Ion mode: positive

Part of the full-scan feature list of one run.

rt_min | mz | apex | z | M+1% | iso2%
11.12 | 184.978 | 2.4e1 | - | - | -
11.14 | 113.011 | 1.8e1 | - | - | -
11.15 | 596.289 | 1.8e1 | - | - | -
11.16 | 115.957 | 1.5e1 | - | - | -
11.17 | 601.249 | 3.6e1 | - | - | -
11.17 | 112.960 | 1.5e1 | - | - | -
11.18 | 141.956 | 4.7e1 | - | - | -
11.19 | 633.189 | 3.9e1 | - | - | -
11.19 | 619.253 | 2.1e1 | - | - | -
11.19 | 288.627 | 1.7e1 | - | - | -
11.20 | 240.096 | 2.0e1 | - | - | -
11.20 | 535.201 | 1.5e1 | - | - | -
11.21 | 635.186 | 3.7e1 | 1 | 41 | -
11.21 | 701.352 | 2.6e1 | - | - | -
11.22 | 542.315 | 6.4e1 | - | - | -
11.23 | 506.256 | 2.6e1 | - | - | -
11.24 | 354.271 | 3.2e1 | 1 | 31 | -
11.24 | 581.271 | 2.4e1 | - | - | -
11.26 | 497.298 | 3.7e1 | - | - | -
11.26 | 601.255 | 3.2e1 | - | - | -
11.26 | 635.194 | 4.1e1 | - | - | -
11.27 | 186.960 | 3.8e1 | - | - | -
11.30 | 528.235 | 3.9e1 | - | - | -
11.31 | 469.221 | 7.8e1 | - | - | -
11.31 | 1009.505 | 1.6e1 | - | - | -
11.31 | 505.249 | 7.8e1 | - | - | -
11.31 | 337.272 | 5.1e1 | - | - | -
11.31 | 488.236 | 4.1e1 | - | - | -
11.31 | 111.518 | 2.5e1 | - | - | -
11.32 | 558.162 | 4.3e1 | - | - | -
11.32 | 489.240 | 2.7e1 | - | - | -
11.32 | 532.345 | 2.5e1 | - | - | -
11.32 | 111.982 | 1.6e1 | - | - | -
11.33 | 452.228 | 3.5e1 | - | - | -
11.34 | 500.261 | 3.7e1 | - | - | -
11.35 | 354.271 | 2.1e1 | - | - | -
11.35 | 241.881 | 1.7e1 | - | - | -
11.36 | 337.266 | 6.9e1 | - | - | -
11.36 | 336.257 | 5.4e1 | - | - | -
11.36 | 186.957 | 3.4e1 | - | - | -
11.36 | 112.515 | 1.6e1 | - | - | -
11.36 | 259.204 | 1.6e1 | - | - | -
11.37 | 507.259 | 4.6e1 | - | - | -
11.38 | 528.238 | 2.1e1 | - | - | -
11.38 | 632.197 | 2.0e1 | - | - | -
11.41 | 480.298 | 4.4e1 | - | - | -
11.41 | 633.181 | 3.3e1 | - | - | -
11.41 | 530.234 | 1.5e1 | - | - | -
11.42 | 115.964 | 2.6e1 | - | - | -
11.42 | 544.300 | 2.2e1 | - | - | -
11.43 | 546.344 | 2.6e1 | - | - | -
11.43 | 288.628 | 2.2e1 | - | - | -
11.43 | 113.011 | 2.2e1 | - | - | -
11.43 | 287.623 | 2.1e1 | - | - | -
11.44 | 452.233 | 5.5e1 | - | - | -
11.44 | 527.225 | 5.1e1 | - | - | -
11.44 | 336.254 | 5.0e1 | - | - | -
11.44 | 580.275 | 4.7e1 | - | - | -
11.44 | 637.185 | 2.0e1 | - | - | -
11.46 | 334.243 | 2.3e1 | - | - | -
11.47 | 523.295 | 6.7e1 | - | - | -
11.47 | 336.262 | 4.7e1 | - | - | -
11.47 | 532.340 | 4.7e1 | 1 | 43 | -
11.47 | 561.254 | 3.9e1 | - | - | -
11.47 | 412.204 | 3.8e1 | - | - | -
11.47 | 100.506 | 3.6e1 | - | - | -
11.47 | 559.168 | 2.1e1 | - | - | -
11.47 | 240.096 | 2.1e1 | - | - | -
11.47 | 596.298 | 1.7e1 | - | - | -
11.47 | 527.233 | 5.9e1 | - | - | -
11.47 | 601.256 | 5.0e1 | - | - | -
11.47 | 1051.591 | 2.4e1 | - | - | -
11.47 | 157.079 | 1.5e1 | - | - | -
11.48 | 140.994 | 1.7e1 | - | - | -
11.48 | 111.979 | 1.4e1 | - | - | -
11.49 | 337.270 | 7.0e1 | - | - | -
11.49 | 507.266 | 4.6e1 | - | - | -
11.49 | 569.218 | 3.0e1 | - | - | -
11.49 | 637.198 | 2.0e1 | - | - | -
11.51 | 333.241 | 7.5e1 | - | - | -
11.51 | 141.956 | 4.3e1 | - | - | -
11.51 | 401.284 | 1.5e1 | - | - | -
11.52 | 261.218 | 6.3e1 | - | - | -
11.52 | 528.230 | 2.3e1 | - | - | -
11.53 | 497.302 | 4.5e1 | - | - | -
11.53 | 546.349 | 2.9e1 | - | - | -
11.53 | 113.015 | 1.7e1 | - | - | -
11.54 | 489.255 | 3.1e1 | - | - | -
11.55 | 619.260 | 5.0e1 | - | - | -
11.55 | 597.297 | 4.8e1 | - | - | -
11.55 | 338.269 | 2.2e1 | - | - | -
11.57 | 110.016 | 3.7e1 | - | - | -
11.58 | 561.181 | 2.9e1 | - | - | -
11.58 | 112.518 | 2.2e1 | - | - | -
11.58 | 635.208 | 2.1e1 | - | - | -
11.58 | 482.308 | 1.8e1 | - | - | -
11.60 | 333.238 | 6.9e1 | - | - | -
11.60 | 488.244 | 3.6e1 | - | - | -
11.60 | 128.949 | 3.0e1 | - | - | -
11.60 | 357.266 | 1.7e1 | - | - | -
